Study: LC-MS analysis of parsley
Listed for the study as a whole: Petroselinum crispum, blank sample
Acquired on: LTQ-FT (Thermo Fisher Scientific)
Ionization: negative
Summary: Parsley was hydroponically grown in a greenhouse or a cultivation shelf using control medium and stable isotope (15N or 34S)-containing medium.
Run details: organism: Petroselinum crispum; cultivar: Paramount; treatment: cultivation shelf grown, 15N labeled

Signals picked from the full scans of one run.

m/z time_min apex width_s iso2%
629.172 44.59 9.6e4 18 5
607.166 44.74 3.5e5 16 4
541.156 44.74 7.0e4 16 -
387.166 44.85 7.2e4 17 -
433.172 44.89 1.1e5 17 -
693.130 44.89 9.6e4 15 6
409.117 44.89 8.0e4 17 4
1137.355 44.96 7.9e4 10 20
411.093 44.99 1.8e5 24 -
705.187 45.07 4.7e6 19 6
1117.292 45.07 1.5e5 15 18
413.145 45.07 1.3e5 17 -
659.183 45.07 1.2e5 17 -
515.177 45.07 7.4e4 15 -
367.104 45.07 7.0e4 26 -
1175.334 45.11 1.6e5 15 20
575.141 45.11 1.1e5 30 -
881.236 45.11 7.8e4 17 12
469.135 45.14 5.2e5 19 1
811.194 45.21 1.8e5 15 9
509.224 45.21 1.5e5 13 -
579.208 45.32 3.6e5 15 3
605.188 45.32 1.2e5 20 -
1409.366 45.39 4.8e5 28 -
565.147 45.39 1.1e5 40 -
846.218 45.43 8.0e5 28 -
1128.794 45.43 4.4e5 28 -
868.217 45.43 2.8e5 26 -
843.105 45.43 8.0e4 31 -
561.199 45.43 7.2e4 31 -
1169.333 45.46 1.7e5 17 24
962.255 45.46 8.7e4 28 -
562.957 45.46 8.4e4 28 -
517.719 45.46 8.1e4 31 -
1128.291 45.50 2.0e6 26 6
693.180 45.50 2.1e5 31 9
627.132 45.50 2.0e5 17 -
697.162 45.50 1.8e5 26 -
964.838 45.50 8.4e4 31 -
1173.291 45.54 1.5e6 22 20
626.136 45.54 5.3e5 17 10
599.118 45.58 1.5e5 17 33
1163.262 45.58 9.6e4 17 46
1127.287 45.61 3.2e6 26 -
845.215 45.64 1.9e6 28 -
1127.790 45.64 1.5e6 26 -
846.720 45.64 2.9e5 28 -
869.220 45.67 1.2e5 28 -
609.145 45.72 7.5e6 38 3
563.140 45.72 4.0e6 38 -
991.274 45.79 5.2e5 19 15
579.209 45.79 1.6e5 17 -
611.198 45.88 7.8e4 17 -
1021.285 45.99 7.3e4 22 16
703.282 46.13 1.7e5 15 8
1157.302 46.13 1.1e5 19 22
639.155 46.16 2.3e6 15 4
593.151 46.16 7.1e5 15 4
1233.317 46.16 4.9e5 13 22
1187.313 46.16 1.1e5 13 23
656.146 46.20 1.1e5 15 12
701.208 46.56 8.8e4 19 10
687.228 46.60 5.1e6 17 6
639.156 46.60 1.8e6 19 4
1281.390 46.60 4.7e5 13 27
1233.319 46.60 3.2e5 13 23
1375.472 46.60 1.1e5 13 34
593.151 46.64 1.7e6 19 3
1187.313 46.64 5.4e5 13 23
656.147 46.64 1.1e5 19 10
479.214 46.70 1.1e5 14 -
613.214 46.77 1.2e5 26 4
789.225 46.77 8.3e4 33 11
595.167 46.77 7.1e4 12 -
563.177 46.80 1.0e5 15 -
1243.304 46.89 8.2e4 16 25
649.140 46.99 7.1e6 19 5
974.217 46.99 9.7e4 11 -
605.151 47.03 1.3e6 19 5
1299.292 47.03 6.5e5 13 24
541.156 47.03 6.2e5 17 3
1191.308 47.03 1.6e5 13 20
617.224 47.18 8.8e4 19 7
687.228 47.37 5.2e5 20 6
431.098 47.41 9.4e5 14 1
863.204 47.41 1.5e5 12 12
773.229 47.44 7.1e5 14 9
727.224 47.44 1.7e5 14 9
735.213 47.48 4.7e5 14 6
905.343 47.51 8.3e4 12 15
955.325 47.54 1.8e5 21 15
1081.249 47.54 9.2e4 25 16
467.213 47.61 3.7e5 14 -
1117.364 47.64 2.0e5 13 19
815.303 47.64 1.6e5 15 13
651.155 47.72 2.8e6 16 5
643.097 47.72 3.3e5 18 6
605.151 47.75 3.6e6 47 4
741.204 47.75 1.1e5 14 -
1301.800 47.84 7.6e4 33 -
976.223 47.88 2.4e5 33 -
649.140 47.92 1.6e7 38 -
975.720 47.92 7.3e5 31 -
517.721 47.92 9.4e4 40 -
962.256 47.96 9.7e4 38 -
1299.233 47.99 2.0e5 26 -
964.836 47.99 9.9e4 38 -
959.690 47.99 8.4e4 38 -
750.211 47.99 8.3e4 31 -
614.744 47.99 8.3e4 38 -
967.430 47.99 7.0e4 36 -
1299.290 48.03 4.2e6 28 25
562.956 48.03 9.8e4 35 -
649.125 48.03 9.1e4 29 -
612.651 48.03 7.0e4 38 -
1299.793 48.06 9.5e5 33 -
843.105 48.06 8.9e4 38 -
1120.628 48.06 7.7e4 31 -
561.200 48.06 7.6e4 38 -
649.160 48.06 7.4e4 36 -
974.180 48.09 8.4e4 13 -
974.214 48.16 3.6e6 31 -
651.155 48.19 8.8e5 33 -
583.144 48.32 1.3e5 12 -
629.149 48.32 1.2e5 16 6
1233.297 48.32 9.4e4 16 26
989.222 48.39 1.5e5 15 -
1329.304 48.46 2.9e5 12 25
1004.228 48.49 8.5e4 14 -
681.157 48.53 1.8e5 14 -
485.167 48.56 1.5e5 17 -
637.158 48.56 7.7e4 16 -
935.263 48.70 1.0e5 14 12
681.166 48.74 2.5e5 9 7
383.135 48.77 8.6e4 18 -
635.161 48.84 6.2e5 38 5
1359.314 48.84 5.0e5 20 30
1107.286 48.84 1.3e5 14 23
679.151 48.87 6.2e6 22 5
503.250 48.97 7.7e4 14 -
691.187 49.00 4.8e5 12 6
681.271 49.03 7.4e4 14 10
571.240 49.10 4.9e5 12 4
729.096 49.13 1.1e6 20 5
713.245 49.17 7.4e4 16 9
1050.327 49.20 7.5e4 21 -
1051.323 49.24 4.5e5 21 11
735.140 49.38 5.9e6 19 7
647.161 49.38 4.9e5 17 4
627.156 49.60 2.0e5 18 6
821.214 49.63 2.4e5 15 9
753.312 49.75 1.3e5 22 11
673.249 49.86 4.3e5 16 5
911.298 49.86 1.8e5 16 13
865.293 49.89 7.0e4 24 8
633.105 49.93 8.3e4 15 6
653.172 49.97 2.6e5 13 6
637.214 49.97 7.2e4 18 -
473.109 50.11 4.3e5 17 2
563.104 50.11 2.8e5 15 3
517.098 50.15 6.4e5 17 2
1035.205 50.15 5.1e5 13 14
269.046 50.15 1.4e5 11 -
685.213 50.18 2.3e5 17 7
511.055 50.22 7.4e4 19 -
553.214 50.29 1.8e5 17 3
705.202 50.40 3.4e5 12 6
767.186 50.40 7.0e4 17 10
761.229 50.43 7.8e4 14 9
493.229 50.53 3.9e5 15 2
657.239 50.74 2.1e5 15 5
543.172 50.78 4.4e5 15 3
497.166 50.78 1.8e5 15 -
761.230 50.81 1.0e5 17 10
560.162 50.81 7.2e4 15 -
892.313 50.85 7.4e4 36 -
715.224 50.92 2.0e5 15 7
1339.449 50.92 8.2e4 13 31
877.305 50.99 3.8e5 16 7
937.312 51.07 1.1e6 37 12
891.309 51.07 1.5e5 32 -
1021.262 51.07 1.0e5 34 -
777.188 51.17 2.0e5 17 9
669.218 51.24 4.5e6 20 6
1127.364 51.24 1.4e5 13 20
1339.449 51.24 1.0e5 13 32
413.145 51.28 1.5e5 20 -
905.288 51.32 1.4e5 16 11
493.229 51.59 7.7e4 16 -
683.197 51.67 9.6e4 16 -
543.171 51.78 5.9e5 14 2
717.203 51.78 1.6e5 16 8
651.156 51.78 7.2e4 16 5
597.055 51.90 8.9e4 20 5
579.229 51.98 3.5e5 13 4
685.213 52.01 7.9e4 16 7
719.218 52.08 3.3e5 16 6
557.130 52.12 7.7e4 25 3
693.166 52.16 3.6e5 14 5
609.146 52.16 1.4e5 16 4
